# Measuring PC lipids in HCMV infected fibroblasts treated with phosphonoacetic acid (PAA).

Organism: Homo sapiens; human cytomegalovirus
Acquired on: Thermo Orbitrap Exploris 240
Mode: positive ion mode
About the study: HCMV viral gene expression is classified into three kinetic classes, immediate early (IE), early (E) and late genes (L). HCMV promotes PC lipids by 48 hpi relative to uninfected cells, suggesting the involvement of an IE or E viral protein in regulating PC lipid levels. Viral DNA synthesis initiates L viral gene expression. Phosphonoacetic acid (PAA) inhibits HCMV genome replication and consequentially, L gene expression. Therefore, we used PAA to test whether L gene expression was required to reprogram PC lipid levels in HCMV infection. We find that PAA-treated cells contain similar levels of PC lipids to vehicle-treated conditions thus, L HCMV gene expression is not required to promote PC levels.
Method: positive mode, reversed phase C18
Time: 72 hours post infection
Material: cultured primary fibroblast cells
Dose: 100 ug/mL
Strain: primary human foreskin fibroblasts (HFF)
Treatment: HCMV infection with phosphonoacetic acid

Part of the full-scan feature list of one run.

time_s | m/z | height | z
913 | 443.2191 | 6.4e4 | -
914 | 821.1904 | 7.9e4 | -
914 | 547.4186 | 7.7e4 | -
916 | 864.8525 | 1.8e5 | 1
916 | 570.4574 | 1.1e5 | -
916 | 738.5494 | 7.5e4 | -
916 | 949.9500 | 6.2e4 | -
919 | 227.2063 | 7.4e4 | -
919 | 699.2558 | 6.8e4 | -
920 | 533.4028 | 8.4e4 | -
921 | 517.4464 | 1.2e5 | -
921 | 338.2844 | 1.4e5 | -
921 | 236.1726 | 1.2e5 | -
922 | 575.1749 | 8.4e4 | -
922 | 626.2820 | 8.3e4 | -
922 | 584.4730 | 7.0e4 | -
922 | 685.4353 | 6.9e4 | -
923 | 530.4202 | 8.2e4 | -
923 | 251.1641 | 7.7e4 | -
924 | 614.4832 | 1.0e5 | -
925 | 872.6512 | 9.3e4 | -
926 | 212.2009 | 4.1e5 | -
926 | 550.4098 | 6.8e4 | -
926 | 447.3465 | 6.2e4 | -
927 | 497.3815 | 6.9e4 | -
927 | 707.4907 | 6.6e4 | -
927 | 399.1780 | 6.5e4 | -
928 | 283.2631 | 1.1e5 | -
928 | 691.4051 | 1.0e5 | -
928 | 596.6086 | 7.7e4 | -
928 | 536.1650 | 7.1e4 | -
929 | 733.4519 | 8.6e4 | -
930 | 738.5495 | 8.9e4 | -
930 | 482.0205 | 8.7e4 | -
930 | 582.8618 | 7.5e4 | -
930 | 210.1852 | 6.6e4 | -
930 | 384.3471 | 6.6e4 | -
931 | 838.8383 | 7.1e4 | -
932 | 592.4571 | 9.4e4 | -
932 | 544.1374 | 8.6e4 | -
932 | 209.0809 | 8.0e4 | -
932 | 520.4360 | 8.0e4 | -
933 | 1399.3123 | 2.1e5 | 1
933 | 488.8722 | 7.3e4 | -
934 | 778.5896 | 9.1e4 | -
934 | 300.0721 | 8.3e4 | -
935 | 558.4514 | 8.0e4 | -
935 | 548.2657 | 7.3e4 | -
935 | 230.2114 | 7.1e4 | -
936 | 498.2435 | 6.3e4 | -
937 | 574.4465 | 8.1e4 | -
937 | 564.4255 | 7.8e4 | -
937 | 705.4209 | 7.4e4 | -
938 | 240.2323 | 7.8e4 | -
939 | 575.1747 | 8.0e4 | -
940 | 318.2444 | 8.7e4 | -
941 | 531.4621 | 7.3e4 | -
941 | 561.1590 | 6.6e4 | -
941 | 561.4339 | 6.5e4 | -
942 | 295.1904 | 6.2e4 | -
944 | 871.6472 | 2.2e5 | -
944 | 306.2904 | 6.9e4 | -
946 | 304.2287 | 6.7e4 | -
947 | 862.6474 | 8.8e4 | -
947 | 596.6088 | 8.3e4 | -
947 | 468.0050 | 7.4e4 | -
947 | 545.4394 | 7.2e4 | -
948 | 590.4778 | 1.8e5 | -
948 | 654.3135 | 1.6e5 | -
948 | 591.4364 | 9.7e4 | -
948 | 906.2590 | 9.6e4 | -
948 | 707.4909 | 7.7e4 | -
948 | 221.1172 | 7.2e4 | -
948 | 237.1961 | 6.1e4 | -
948 | 266.2226 | 8.4e4 | -
949 | 872.6507 | 1.2e5 | -
949 | 589.1904 | 7.6e4 | -
949 | 719.4361 | 7.0e4 | -
950 | 251.1642 | 8.3e4 | -
950 | 512.4155 | 6.9e4 | -
951 | 324.2467 | 8.9e4 | -
951 | 227.2063 | 6.9e4 | -
951 | 680.7029 | 6.1e4 | -
952 | 558.4513 | 8.1e4 | -
952 | 612.1824 | 6.4e4 | -
952 | 210.1852 | 6.2e4 | -
953 | 489.3127 | 9.9e4 | -
954 | 556.2547 | 7.2e4 | -
954 | 760.5846 | 6.8e4 | -
955 | 820.5212 | 1.5e5 | -
955 | 248.0255 | 1.2e5 | -
955 | 207.1856 | 1.1e5 | -
955 | 211.1936 | 1.0e5 | -
955 | 577.4207 | 9.9e4 | -
955 | 431.2375 | 6.9e4 | -
957 | 738.5496 | 7.4e4 | -
958 | 626.2822 | 9.3e4 | -
958 | 702.8633 | 7.8e4 | -
959 | 556.4416 | 9.1e4 | -
959 | 300.0721 | 7.5e4 | -
